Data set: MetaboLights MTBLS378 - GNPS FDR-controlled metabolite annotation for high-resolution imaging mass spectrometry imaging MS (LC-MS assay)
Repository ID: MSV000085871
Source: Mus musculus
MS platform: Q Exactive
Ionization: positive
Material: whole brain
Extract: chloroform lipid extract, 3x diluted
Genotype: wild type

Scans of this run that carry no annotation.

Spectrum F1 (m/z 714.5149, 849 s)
679.5873;100
373.1513;5
325.1657;20
251.0923;8
216.9432;5
184.0733;57
142.0616;6
120.1541;5

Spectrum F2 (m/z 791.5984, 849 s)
791.6028;4
773.5924;19
408.3006;4
407.2943;100
406.2971;5
184.0735;16

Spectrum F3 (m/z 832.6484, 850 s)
772.5839;8
723.4229;3
449.3401;17
448.3452;14
185.0776;7
184.0736;100

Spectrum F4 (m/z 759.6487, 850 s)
724.5878;3
440.3410;10
359.3173;4
341.3050;44
267.2695;16
185.0767;2
184.0735;100
180.0058;2
162.1049;2
132.1246;2

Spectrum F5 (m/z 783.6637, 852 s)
723.5601;3
291.9020;2
185.0773;7
184.0735;100
60.0564;2
59.0613;22

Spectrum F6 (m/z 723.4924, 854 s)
723.4877;42
625.5172;100
603.5353;47
361.2471;3
185.0774;6
184.1528;3
184.0735;74
120.9664;19
100.0680;3
87.0928;3

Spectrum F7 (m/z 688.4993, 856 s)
653.4681;51
514.2419;4
483.3684;53
469.3487;7
415.2323;51
397.2224;65
227.1278;65
213.1117;4
189.1134;5
184.0734;100
110.8994;3

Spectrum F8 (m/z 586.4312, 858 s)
528.7230;6
526.7964;6
439.2747;7
352.1978;8
309.1328;38
253.0706;100
209.0822;6
184.0748;12
181.0505;6
110.8886;4
71.9037;5

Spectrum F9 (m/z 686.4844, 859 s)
506.4547;2
484.7154;2
455.6761;3
431.0890;5
430.0932;3
413.8035;3
363.3140;3
355.0682;2
325.1639;57
307.1562;3
269.1019;100
251.0915;23
184.0734;29

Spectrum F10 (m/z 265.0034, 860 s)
265.0035;100
256.0031;72
241.9883;6
237.9933;3
99.0573;3
59.0218;2

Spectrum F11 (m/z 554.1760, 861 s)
503.1075;26
429.7009;7
415.0369;100
369.2074;10
359.0286;13
344.9781;32
299.0620;73
281.1389;7
265.1525;6
239.0968;9
219.1026;36
184.0741;10
167.0563;26
149.0449;6
147.0980;5
91.0583;8

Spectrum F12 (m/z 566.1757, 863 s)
514.3741;4
481.8159;21
198.7711;5
184.0735;100
104.1075;19
51.9678;3

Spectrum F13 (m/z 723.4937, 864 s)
723.4996;38
625.5175;100
603.5341;40
570.3626;3
559.0263;3
442.0263;3
263.0264;3
185.0774;4
184.0737;73
183.8749;3
176.2090;2
133.9421;2
120.9664;20

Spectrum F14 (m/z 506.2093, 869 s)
503.2674;6
488.3487;30
454.5472;6
433.8327;7
408.3838;27
390.3741;37
302.8758;6
264.2686;100
215.1498;6

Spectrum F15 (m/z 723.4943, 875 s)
723.4933;34
625.5176;100
625.4182;4
603.5339;48
527.2294;2
394.2235;3
376.2114;10
333.7273;3
320.1489;40
185.0776;3
184.0734;41
127.0523;2
120.9667;15
109.9157;2
86.9726;2
51.9967;2

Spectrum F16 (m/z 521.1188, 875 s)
503.1051;7
418.9959;7
415.0365;9
299.0620;87
297.0832;8
281.0511;11
225.0428;7
223.0639;100
71.9037;6

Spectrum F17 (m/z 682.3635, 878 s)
637.3066;100
581.2430;31
473.1421;5
413.8505;5
229.0815;5
184.0734;36
172.1830;4
130.9923;4

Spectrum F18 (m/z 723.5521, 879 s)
625.5176;100
603.5351;45
496.5631;3
376.2114;4
320.1494;34
185.0770;3
184.0737;36
120.9663;20
71.0568;32

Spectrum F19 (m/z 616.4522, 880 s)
553.3876;100
535.3727;28
441.3510;35
233.8607;5
184.0733;12
178.1503;5
52.0724;5

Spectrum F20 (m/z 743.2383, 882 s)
399.4187;3
377.4112;4
244.9275;3
184.0736;40
143.9416;3
85.1076;2
71.0666;38
59.0613;100

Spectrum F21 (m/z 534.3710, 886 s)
534.3745;2
489.3132;100
433.2505;61
419.9958;2
377.1886;14
224.0648;7
223.0646;9

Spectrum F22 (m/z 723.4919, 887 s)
723.5009;37
625.5175;100
603.5352;41
354.3316;2
269.8006;3
226.0365;2
195.0961;2
192.0589;3
184.0736;39
151.8172;2
120.9667;19

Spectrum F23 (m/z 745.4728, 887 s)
745.4762;100
723.3609;3
714.9333;3
647.9849;3
580.0451;3
495.7157;3
463.2191;3
444.1270;3
444.0632;2
355.0702;4
184.0737;49
71.0843;22
71.0801;8
59.0613;3

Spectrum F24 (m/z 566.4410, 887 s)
421.9966;2
369.3519;100
299.2034;2
239.9219;2
184.0737;31
71.0800;26

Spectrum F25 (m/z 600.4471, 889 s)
411.2746;12
355.2126;4
337.1996;8
299.1490;21
281.1383;26
243.0866;7
225.0760;100
207.0657;7
133.0863;4

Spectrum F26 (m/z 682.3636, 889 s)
682.3629;11
637.3036;100
581.2424;29
415.2328;7
364.1217;7
339.3284;9
227.1303;7
189.8805;6
184.0733;44
122.9044;6
116.1073;12
94.0671;5

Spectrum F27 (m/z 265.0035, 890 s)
265.0035;100
256.0277;4
256.0030;84
255.9785;3
241.9886;5
223.9780;3
218.2530;3
136.0870;2

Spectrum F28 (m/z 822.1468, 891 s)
723.4197;2
683.0100;11
612.9468;3
608.9901;12
594.9367;29
460.9510;2
299.0615;5
185.0770;3
184.0736;100
167.0564;7
149.0452;5
91.0583;6
73.0477;3

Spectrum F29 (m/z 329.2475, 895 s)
329.2472;100
110.6276;5
93.5258;5
89.4671;4
71.8235;12
71.8193;24
65.3826;5
58.3017;5
52.8035;5

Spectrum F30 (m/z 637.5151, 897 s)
622.9013;3
618.5388;3
581.2439;100
547.5207;3
525.1798;14
350.1971;19
294.1341;17
276.1228;29
205.2437;2
204.1394;4
184.0741;10
116.9788;2
67.0309;2

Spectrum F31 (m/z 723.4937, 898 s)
723.4990;40
626.4988;2
625.5170;100
603.5337;45
441.2385;3
402.9355;2
382.1917;2
370.2840;3
184.0735;38
122.1563;2
120.9664;15

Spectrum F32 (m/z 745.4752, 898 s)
745.4764;100
723.4825;3
653.2310;2
463.2158;4
351.8170;3
280.2901;2
251.2105;3
223.1099;3
196.8643;2
185.0774;3
184.0736;40
102.9679;2
80.9486;3
71.0862;19
71.0819;11

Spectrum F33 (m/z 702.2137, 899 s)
667.4745;18
604.5405;37
577.1254;24
511.3998;7
497.3817;14
489.0564;53
445.1219;7
429.0877;34
418.9957;17
401.2180;25
383.2058;25
371.1010;39
359.0311;15
355.0707;100
355.0308;8
299.0625;25
239.0957;20
227.1293;16
223.0646;17
213.1131;22
184.0735;43
167.0560;7

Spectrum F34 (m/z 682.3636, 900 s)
682.3546;7
637.3044;100
581.2410;19
184.0728;54
127.9006;5
57.0666;5

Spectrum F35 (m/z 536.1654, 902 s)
503.1085;19
415.0378;35
409.8847;4
404.1510;5
359.0297;9
299.0937;6
299.0621;100
281.0518;16
239.0953;6
223.0650;5
218.8599;4
167.0566;10

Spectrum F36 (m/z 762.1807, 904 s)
623.0416;45
552.9801;19
549.0228;35
534.9702;100
489.0533;22
478.9639;16
475.0036;12
460.9504;26
418.9955;37
415.0371;31
400.9840;6
355.0709;42
344.9763;5
299.0620;21
239.0952;82
225.0444;13
221.0847;35
184.0733;57
167.0558;64
149.0446;33
91.0580;25
73.0478;12

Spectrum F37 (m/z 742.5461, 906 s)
723.3828;9
540.0939;6
437.2143;6
434.7642;6
381.1551;40
325.0897;39
307.0815;33
232.8590;5
184.0739;100
146.0823;5
143.1389;5
63.9071;5
56.9120;5
53.9501;5

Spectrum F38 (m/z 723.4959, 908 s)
723.4952;56
698.5021;5
625.5181;100
603.5347;57
459.9749;4
450.8557;4
185.0776;8
184.0734;60
176.1971;3
120.9667;19

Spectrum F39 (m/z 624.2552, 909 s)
553.9805;22
535.9711;100
534.9692;10
419.9969;7
344.1224;6
299.0614;7
184.0740;9
168.0569;6
167.0557;33
150.9861;6
149.0453;28
91.0581;9
84.0452;6
74.0326;6
71.9681;34
71.9645;6
63.0794;5

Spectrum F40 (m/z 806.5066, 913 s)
806.5087;30
723.4869;4
185.0773;2
184.0736;100
71.0393;11
71.0349;19

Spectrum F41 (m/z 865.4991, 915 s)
865.4976;6
505.2329;100
481.2331;74
407.2552;18
385.2736;7
383.2554;9
361.2731;4
185.0771;2
184.0734;38
120.9665;5

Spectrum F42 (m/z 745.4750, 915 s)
745.4759;100
723.4038;4
571.6373;3
193.7763;2
191.2321;3
184.0733;48
158.0985;3
82.0527;3

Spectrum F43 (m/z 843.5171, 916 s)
723.5106;3
723.3889;2
663.3972;2
386.2777;57
385.2740;59
362.2772;43
361.2739;50
270.2303;2
269.2273;2
203.1802;7
185.0769;3
184.0735;100
131.0858;3
121.1015;3
119.0860;2
117.0709;2
105.0704;2
95.0865;7
93.0704;3
91.0549;2
81.0706;4

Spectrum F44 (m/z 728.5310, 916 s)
723.5355;3
409.2213;10
353.1596;21
297.0973;100
279.0865;54
261.0777;2
235.0972;3
184.0736;13

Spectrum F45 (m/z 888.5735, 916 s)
723.6032;2
615.6355;2
385.2739;100
361.2736;78
269.2269;7
203.1796;3
185.0773;3
184.0734;57

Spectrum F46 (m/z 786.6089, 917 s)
606.5425;11
588.5316;17
438.9445;3
403.3323;3
354.0868;3
264.2702;11
185.0782;3
184.0735;100

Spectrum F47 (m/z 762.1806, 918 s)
723.4166;5
642.6606;4
623.0403;27
552.9797;6
549.0239;27
534.9711;78
489.0542;23
478.9643;6
460.9515;19
418.9954;29
415.0354;23
355.0698;34
299.0616;22
239.0950;56
225.0430;7
221.0852;16
184.0735;100
167.0553;56
150.0285;4
149.0449;29
91.0579;24
73.0476;7

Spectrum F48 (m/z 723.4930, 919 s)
723.4966;43
625.5175;100
603.5351;46
185.0772;2
184.0735;34
120.9662;14

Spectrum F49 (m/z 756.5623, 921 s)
320.8172;6
297.0962;52
279.0857;47
202.8846;4
184.0737;100
154.9384;4
53.9723;4

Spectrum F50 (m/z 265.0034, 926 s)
265.0037;100
256.0036;99
241.9884;6
130.8998;2
124.0822;2
71.8984;17
67.9697;2
65.8942;2

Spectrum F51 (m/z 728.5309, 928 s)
409.2228;22
353.1598;46
297.0972;100
279.0864;19
261.0774;4
235.0978;2
211.8928;2
184.0732;16

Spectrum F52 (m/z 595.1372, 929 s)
449.1871;3
373.0796;3
371.1021;3
355.0700;72
299.0618;100
297.0827;28
281.0506;19
223.0636;39
184.0735;10
71.0267;7
71.0224;27
56.9898;2

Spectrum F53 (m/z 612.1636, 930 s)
373.0805;8
371.1016;10
355.0701;100
299.0619;94
297.0826;69
281.0508;17
225.0428;2
223.0638;59
73.0490;2

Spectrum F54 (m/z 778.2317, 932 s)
447.1186;11
431.0885;32
430.0918;17
429.0891;15
373.0998;30
372.1013;19
371.1016;33
361.0293;14
360.0303;8
359.0274;19
357.0678;52
356.0710;31
355.0704;60
301.0589;14
300.0631;10
299.0595;25
297.0835;9
225.0615;8
223.0635;22
185.0771;9
184.0735;100
91.0582;4

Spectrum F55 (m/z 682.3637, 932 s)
637.3055;100
581.2391;28
427.2530;7
372.6740;9
250.0563;7
184.0738;43
140.8566;7
87.9619;6

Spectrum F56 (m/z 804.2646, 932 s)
768.4586;12
723.5753;4
619.5291;4
606.9123;3
429.0916;3
185.0757;3
184.0735;100
145.8315;3
111.1205;2
71.0724;36

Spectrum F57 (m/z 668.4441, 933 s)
623.3865;100
572.3052;6
567.3248;80
511.2606;28
453.8228;4
379.0568;4
184.0747;14
126.9649;3
53.9736;3

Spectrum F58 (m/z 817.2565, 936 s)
723.5081;3
695.2847;3
481.2352;8
457.2326;8
344.2339;2
186.0788;3
185.0775;12
184.0736;85
71.9829;9
59.0613;100

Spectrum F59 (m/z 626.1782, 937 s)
524.8696;4
443.1048;28
371.1011;41
369.0866;100
355.0715;49
299.0624;8
297.0833;21
295.0672;45
254.0757;7
253.0717;21
239.0966;4
223.0639;27
184.0737;6
181.0487;4
76.0291;3
56.0808;3

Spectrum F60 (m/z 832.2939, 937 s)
761.8091;2
723.4834;3
299.0626;4
186.0788;2
185.0773;8
184.0735;78
74.0973;100
74.0610;3
69.0454;3

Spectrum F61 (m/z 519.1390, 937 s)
415.0370;38
359.0267;9
344.9767;15
299.0617;100
281.0513;14
239.0959;4
223.0645;4
221.0853;3
167.0554;29
161.9084;2
149.0454;16

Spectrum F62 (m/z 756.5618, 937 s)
723.4935;6
642.3324;6
507.1647;5
465.2914;8
409.2249;9
386.4122;6
353.1588;52
342.1010;6
297.0970;100
279.0865;57
184.1284;4
184.0732;45

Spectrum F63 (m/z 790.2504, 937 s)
723.5450;5
576.3589;5
517.2863;4
505.6730;4
429.0921;11
371.1024;22
357.0670;16
356.0699;7
355.0703;33
322.1064;4
307.0636;4
299.0627;15
297.0818;5
223.0631;5
188.7840;3
185.0769;5
184.0735;100
178.9351;3
161.0266;3
71.1027;29
